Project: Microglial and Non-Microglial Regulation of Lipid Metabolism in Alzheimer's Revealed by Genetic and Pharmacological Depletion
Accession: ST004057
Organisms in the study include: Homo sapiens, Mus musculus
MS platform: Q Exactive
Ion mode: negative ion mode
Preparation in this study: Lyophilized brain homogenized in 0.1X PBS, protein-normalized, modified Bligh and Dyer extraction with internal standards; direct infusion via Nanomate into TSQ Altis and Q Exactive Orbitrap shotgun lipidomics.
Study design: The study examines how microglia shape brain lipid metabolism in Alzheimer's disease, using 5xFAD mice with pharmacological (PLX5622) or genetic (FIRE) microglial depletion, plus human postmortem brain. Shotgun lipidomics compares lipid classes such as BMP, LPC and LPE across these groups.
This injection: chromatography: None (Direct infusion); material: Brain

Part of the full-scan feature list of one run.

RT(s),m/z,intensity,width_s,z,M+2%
92,863.634,1.5e5,21,-,-
92,745.554,1.4e5,23,-,-
92,814.548,1.4e5,12,1,30
92,776.545,1.2e5,10,-,-
92,756.588,1.2e5,9,-,-
92,781.531,1.2e5,10,-,-
92,833.607,1.2e5,24,-,-
92,812.536,1.2e5,5,-,-
92,860.589,1.1e5,12,-,-
92,630.492,1.0e5,16,-,-
92,894.479,9.1e4,24,-,-
92,782.525,8.9e4,11,-,-
92,943.503,8.4e4,8,-,-
92,780.552,8.4e4,5,1,-
92,926.928,8.2e4,10,-,-
92,528.306,8.2e4,5,-,-
92,752.547,7.7e4,24,-,-
92,738.386,6.8e4,16,-,-
92,902.517,6.5e4,8,-,-
92,814.719,6.4e4,12,-,-
92,569.129,5.8e4,9,-,-
92,744.411,5.6e4,16,-,-
92,546.311,5.4e4,21,-,-
92,659.516,5.3e4,15,-,-
92,506.322,5.3e4,9,-,-
92,851.608,5.3e4,22,-,-
92,851.492,5.1e4,19,-,-
92,783.567,5.0e4,6,-,-
92,872.633,4.9e4,12,-,-
92,685.587,4.8e4,13,-,-
92,898.505,4.8e4,13,-,-
93,808.558,5.4e4,8,1,-
94,952.831,2.7e5,23,-,-
94,754.937,9.0e4,13,-,-
94,852.838,7.1e4,12,-,-
94,768.512,6.0e4,3,-,-
94,683.467,7.4e4,12,-,-
94,757.590,5.8e4,21,-,-
95,863.561,1.0e5,23,-,-
95,753.500,7.1e4,12,-,-
95,532.295,5.2e4,16,-,-
97,822.537,9.4e4,16,1,-
97,817.575,8.8e4,12,-,-
97,820.849,7.5e4,24,-,-
97,661.532,5.9e4,19,-,-
97,861.592,5.2e4,19,-,-
97,626.525,5.0e4,13,1,-
97,986.833,1.0e6,21,1,-
97,797.543,8.9e5,24,-,-
97,723.453,6.2e5,24,-,-
97,762.503,6.2e5,24,-,-
97,820.558,5.0e5,24,1,-
97,724.445,4.4e5,24,1,-
97,565.436,3.6e5,23,1,33
97,772.524,3.3e5,24,-,-
97,841.530,3.3e5,24,-,-
97,792.542,3.3e5,23,-,-
97,524.275,2.5e5,16,-,-
97,846.553,2.4e5,24,-,-
97,811.520,2.4e5,10,1,-
97,578.441,2.4e5,24,-,-
97,688.479,2.3e5,18,-,-
97,904.614,2.3e5,24,-,-
97,886.840,2.3e5,21,-,-
97,778.571,2.2e5,12,-,-
97,920.842,2.1e5,22,1,-
97,787.526,2.1e5,15,-,-
97,629.488,2.1e5,16,-,-
97,808.499,1.9e5,23,1,-
97,799.483,1.6e5,23,-,-
97,749.529,1.6e5,15,-,-
97,777.561,1.6e5,18,-,-
97,794.562,1.6e5,23,-,-
97,920.921,1.5e5,21,-,-
97,695.473,1.4e5,24,-,-
97,886.603,1.3e5,17,1,-
97,825.498,1.2e5,23,-,-
97,812.513,1.2e5,12,-,-
97,954.923,1.2e5,12,-,-
97,789.521,1.2e5,16,-,-
97,851.634,1.1e5,16,-,-
97,843.527,1.1e5,15,-,-
97,717.523,1.0e5,24,1,-
97,818.542,1.0e5,17,-,-
97,739.506,9.9e4,4,-,-
97,821.625,9.6e4,12,-,-
97,780.564,9.5e4,4,-,-
97,601.495,9.2e4,28,-,-
97,892.642,9.0e4,4,-,-
97,500.959,8.7e4,12,-,-
97,865.497,8.6e4,15,-,-
97,737.486,8.4e4,18,-,-
97,992.918,8.1e4,9,-,-
97,767.396,8.1e4,24,-,-
97,654.944,7.9e4,21,-,-
97,801.499,7.8e4,11,-,-
97,500.275,7.7e4,17,-,-
97,609.946,7.6e4,7,-,-
97,755.574,7.5e4,11,-,-
97,832.498,7.5e4,13,-,-
97,790.592,7.3e4,21,-,-
97,976.925,7.2e4,23,-,-
97,848.590,7.1e4,11,-,-
97,871.558,6.9e4,4,-,-
97,554.950,6.9e4,2,-,-
97,968.939,6.8e4,21,-,-
97,832.515,6.7e4,14,-,-
97,809.587,6.7e4,5,-,-
97,831.523,6.5e4,14,-,-
97,806.565,6.3e4,8,-,-
97,786.847,6.3e4,21,-,-
97,892.613,6.3e4,8,-,-
97,769.392,6.2e4,12,-,-
97,752.556,6.1e4,15,-,-
97,903.601,6.0e4,12,-,-
97,910.549,5.9e4,6,-,-
97,720.936,5.7e4,18,-,-
97,864.564,5.3e4,25,-,-
97,872.589,5.1e4,17,-,-
97,558.330,5.1e4,24,-,-
97,878.518,5.0e4,3,-,-
97,834.568,4.9e4,17,-,-
97,855.520,4.8e4,17,-,-
97,880.606,4.8e4,5,-,-
97,776.939,4.8e4,16,-,-
99,603.473,8.0e4,20,-,-
99,800.561,4.9e4,7,-,-
100,765.536,6.5e4,23,-,-
102,870.553,1.2e5,24,-,-
102,888.554,9.3e4,14,-,-
102,838.631,9.2e4,4,-,-
102,709.454,7.9e4,21,-,-
102,792.564,7.0e4,18,-,-
102,702.541,6.6e4,5,-,-
102,893.580,6.3e4,16,-,-
102,953.834,5.4e4,21,-,-
102,632.507,5.0e4,4,-,-
102,842.524,1.9e5,18,-,-
102,780.511,1.1e5,10,-,-
103,823.559,9.2e4,24,-,-
103,842.586,8.4e4,13,-,-
103,844.539,6.9e4,18,-,-
103,942.922,6.9e4,20,-,-
103,769.566,6.6e4,23,-,-
103,734.530,5.2e4,16,-,-
103,726.942,5.2e4,4,-,-
103,934.937,5.1e4,6,-,-
103,526.954,4.8e4,6,-,-
103,805.471,4.9e4,24,-,-
104,781.556,5.9e4,8,-,-
105,850.519,5.3e4,12,-,-
106,798.555,1.9e5,6,-,-
106,793.530,9.6e4,9,-,-
106,808.583,8.4e4,21,-,-
106,754.493,5.2e4,17,-,-
106,819.547,4.8e4,8,-,-
107,642.942,5.3e4,8,-,-
108,763.521,7.5e4,12,-,-
108,818.542,7.0e4,6,-,-
109,918.593,6.5e4,3,-,-
109,681.440,5.6e4,3,-,-
109,892.925,5.6e4,24,-,-
117,822.558,8.3e4,9,-,-
117,780.510,7.9e4,9,-,-
117,542.949,4.8e4,2,-,-
120,786.522,4.0e5,10,-,-
120,782.525,9.5e4,20,-,-
120,820.602,6.2e4,30,-,-
120,702.541,5.5e4,7,-,-
120,845.606,5.4e4,27,-,-
120,818.579,4.9e4,27,-,-
120,880.608,4.8e4,15,-,-
121,752.556,5.9e4,9,-,-
123,946.577,5.3e4,18,-,-
124,692.939,5.0e4,9,-,-
125,787.526,1.7e5,10,-,-
125,892.926,6.7e4,26,-,-
125,542.949,5.8e4,5,-,-
125,655.504,5.1e4,27,-,-
125,785.486,5.0e4,27,-,-
126,872.590,6.2e4,17,-,-
127,830.482,7.4e4,15,-,-
127,659.516,5.4e4,21,-,-
129,798.555,3.2e5,8,-,-
129,776.546,1.8e5,9,-,-
129,746.556,5.5e4,5,-,-
129,524.296,5.2e4,21,-,-
129,526.954,4.9e4,10,-,-
129,795.593,4.8e4,11,-,-
129,704.941,4.8e4,15,-,-
129,822.558,1.2e5,15,-,-
129,746.428,9.3e4,18,-,-
130,619.285,5.2e4,20,-,-
130,970.915,6.3e4,9,-,-
130,760.945,5.3e4,21,-,-
131,725.934,5.6e4,7,-,-
132,871.558,7.5e4,15,-,-
133,745.554,1.6e5,25,-,-
133,709.454,9.3e4,29,-,-
133,592.946,8.1e4,11,-,-
133,953.834,7.8e4,9,-,-
133,910.934,7.2e4,81,-,-
133,680.571,6.3e4,18,-,-
134,800.477,9.5e4,19,-,-
134,752.556,7.1e4,9,-,-
134,509.953,6.8e4,14,-,-
134,770.932,4.8e4,10,-,-
134,902.598,1.1e5,16,-,-
134,902.517,6.9e4,27,-,-
134,781.512,6.6e4,28,-,-
134,851.608,6.0e4,8,-,-
134,851.493,5.7e4,15,-,-
134,795.530,5.6e4,19,-,-
134,844.482,5.5e4,5,-,-
134,800.562,5.1e4,27,-,-
134,511.105,4.8e4,4,-,-
135,748.523,2.5e5,31,1,-
135,787.526,2.1e5,10,-,-
135,829.512,1.9e5,25,-,-
135,758.485,1.8e5,20,-,-
135,784.483,9.3e4,9,-,-
135,867.545,8.5e4,13,-,-
135,888.554,7.8e4,6,-,-
135,734.530,7.3e4,15,-,-
135,754.512,6.3e4,13,-,-
135,783.529,5.3e4,19,-,-
135,754.494,5.3e4,28,-,-
135,760.484,4.9e4,4,-,-
136,754.571,1.6e5,71,-,-
136,626.525,5.3e4,29,-,-
136,730.562,4.8e4,16,-,-
138,875.924,5.4e4,6,-,-
138,833.502,4.8e4,19,-,-
140,895.483,5.5e4,46,-,-
141,814.719,5.0e4,9,-,-
141,849.593,4.9e4,14,-,-
142,525.278,8.0e4,29,-,-
142,876.583,6.4e4,7,-,-
142,856.496,5.5e4,9,-,-
142,872.633,5.1e4,9,-,-
143,787.526,1.7e5,10,-,-
149,880.608,5.0e4,17,-,-
151,715.565,5.9e4,7,-,-
152,787.526,1.9e5,16,-,-
152,770.932,5.8e4,4,-,-
152,834.575,5.6e4,11,-,-
152,850.519,5.3e4,32,-,-
152,604.513,5.2e4,5,-,-
152,527.444,4.9e4,3,-,-
152,804.934,4.8e4,34,-,-
153,819.571,5.1e4,7,-,-
153,893.616,4.8e4,5,-,-
154,526.954,5.7e4,18,-,-
155,781.556,5.4e4,20,-,-
157,798.556,3.3e5,15,-,-
158,878.493,7.8e4,39,-,-
158,641.525,6.3e4,14,-,-
158,702.541,5.0e4,12,-,-
158,825.928,4.9e4,10,-,-
159,688.946,4.9e4,13,-,-
160,844.539,9.0e4,42,1,-
160,866.499,5.4e4,15,-,-
161,776.546,1.5e5,4,-,-
164,776.555,1.9e5,42,-,-
165,849.593,5.7e4,15,-,-
166,808.584,1.0e5,18,-,-
166,855.520,5.7e4,32,-,-
166,747.432,5.4e4,14,-,-
167,811.521,2.7e5,42,-,-
167,764.556,9.9e4,71,-,-
167,761.513,9.6e4,41,-,-
167,850.567,6.8e4,10,-,-
167,877.623,6.1e4,26,-,-
167,800.562,6.0e4,38,-,-
167,726.452,5.7e4,42,-,-
167,779.477,5.4e4,48,-,-
167,851.493,5.1e4,23,-,-
167,772.580,4.9e4,8,-,-
167,787.526,2.4e5,27,-,-
167,780.527,2.2e5,9,-,-
167,712.437,1.1e5,20,-,-
167,833.643,7.8e4,23,-,-
167,814.719,6.1e4,48,-,-
167,838.536,5.8e4,32,-,-
167,876.482,5.4e4,11,-,-
167,952.928,5.1e4,7,-,-
170,848.650,1.6e5,28,-,-
170,910.548,5.1e4,4,-,-
170,778.571,2.3e5,51,-,-
170,823.559,1.1e5,25,-,-
170,832.498,9.1e4,20,-,-
170,878.518,6.1e4,24,-,-
170,872.516,4.9e4,28,-,-
171,798.555,2.3e5,7,-,-
171,737.505,1.2e5,42,-,-
172,748.523,2.8e5,17,-,-
172,830.518,1.8e5,42,-,-
172,743.539,1.3e5,28,-,-
172,870.554,1.2e5,28,-,-
172,780.512,1.1e5,21,-,-
172,920.609,1.0e5,40,-,-
172,832.515,9.0e4,9,-,-
172,793.555,8.9e4,25,-,-
172,794.598,7.3e4,72,1,-
172,864.564,6.1e4,44,-,-
172,619.285,5.0e4,32,-,-
173,824.527,6.0e4,25,-,-
173,747.432,4.8e4,5,-,-
174,780.564,9.5e4,17,-,-
174,744.411,7.5e4,32,-,-
174,876.525,5.2e4,28,-,-
174,792.542,3.7e5,42,1,-
174,798.555,2.6e5,6,-,-
174,817.575,1.2e5,21,1,-
174,740.496,8.6e4,12,-,-
174,876.583,5.9e4,21,-,-
174,823.539,5.1e4,14,-,-
174,807.569,4.9e4,18,-,-
175,838.555,4.2e5,73,-,-
175,717.523,1.3e5,40,1,-
175,776.545,1.2e5,23,-,-
175,922.605,6.5e4,21,-,-
175,895.577,6.4e4,30,-,-
175,776.477,5.0e4,3,-,-
175,746.408,4.8e4,29,-,-
175,863.634,1.6e5,42,-,-
175,832.639,1.3e5,31,-,-
175,831.523,8.6e4,28,-,-
175,546.311,8.4e4,17,-,-
175,943.503,8.0e4,35,-,-
175,737.532,7.4e4,29,-,-
175,850.519,6.8e4,23,-,-
175,903.601,5.5e4,93,-,-
175,820.602,5.5e4,19,-,-
175,655.504,5.3e4,32,-,-
176,759.489,9.2e4,26,-,-
176,680.571,4.8e4,8,-,-
177,776.495,5.0e4,14,-,-
177,559.950,1.2e5,7,-,-
177,556.314,6.6e4,20,-,-
177,908.636,5.9e4,29,-,-
178,766.512,2.9e5,74,-,-
178,754.511,5.9e4,34,-,-
178,847.502,5.5e4,10,-,-
178,783.529,5.2e4,31,-,-
178,904.513,4.8e4,17,-,-
178,838.624,9.3e4,65,1,-
178,832.540,5.7e4,15,-,-
178,880.608,5.2e4,30,-,-
178,884.444,5.1e4,27,-,-
180,878.517,6.5e4,7,-,-
180,822.558,1.2e5,21,-,-
180,808.558,6.4e4,23,-,-
180,875.924,5.2e4,7,-,-
180,856.495,5.0e4,15,-,-
181,813.538,8.7e4,27,-,-
181,858.924,4.9e4,13,-,-
181,654.556,5.1e4,40,-,-
182,854.516,1.1e5,21,-,-
182,792.564,8.1e4,14,-,-
182,785.486,5.7e4,17,-,-
182,760.483,5.3e4,28,-,-
182,872.633,5.2e4,15,-,-
182,783.489,1.8e5,40,-,-
182,576.951,5.3e4,21,-,-
183,689.482,5.2e4,39,-,-
183,620.942,4.9e4,30,-,-
183,675.938,5.9e4,4,-,-
184,768.512,8.3e4,7,-,-
186,833.517,5.4e4,14,-,-
186,892.641,1.0e5,21,-,-
187,779.575,1.5e5,21,-,-
187,682.474,9.8e4,28,-,-
187,765.536,8.3e4,6,-,-
187,845.606,4.8e4,8,-,-
187,834.575,4.8e4,19,-,-
187,818.542,1.3e5,5,-,-
187,801.499,7.8e4,51,-,-
187,651.472,5.3e4,13,-,-
188,855.520,5.5e4,18,-,-
188,751.425,5.3e4,29,-,-
188,809.561,5.2e4,7,-,-
188,680.572,5.2e4,16,-,-
188,632.507,5.2e4,14,-,-
188,876.482,4.9e4,12,-,-
188,809.587,5.9e4,10,-,-
189,825.928,6.4e4,8,-,-
190,542.371,5.0e4,4,-,-
192,898.485,5.1e4,27,-,-
194,831.546,7.9e4,52,1,-
195,726.942,5.0e4,9,-,-
196,786.523,4.5e5,26,-,-
196,748.523,3.1e5,8,-,-
196,842.524,2.3e5,8,-,-
196,808.583,1.1e5,5,-,-
196,609.946,1.0e5,3,-,-
196,887.606,8.4e4,8,-,-
196,790.592,8.4e4,6,-,-
196,908.920,6.1e4,9,-,-
196,801.481,6.0e4,29,-,-
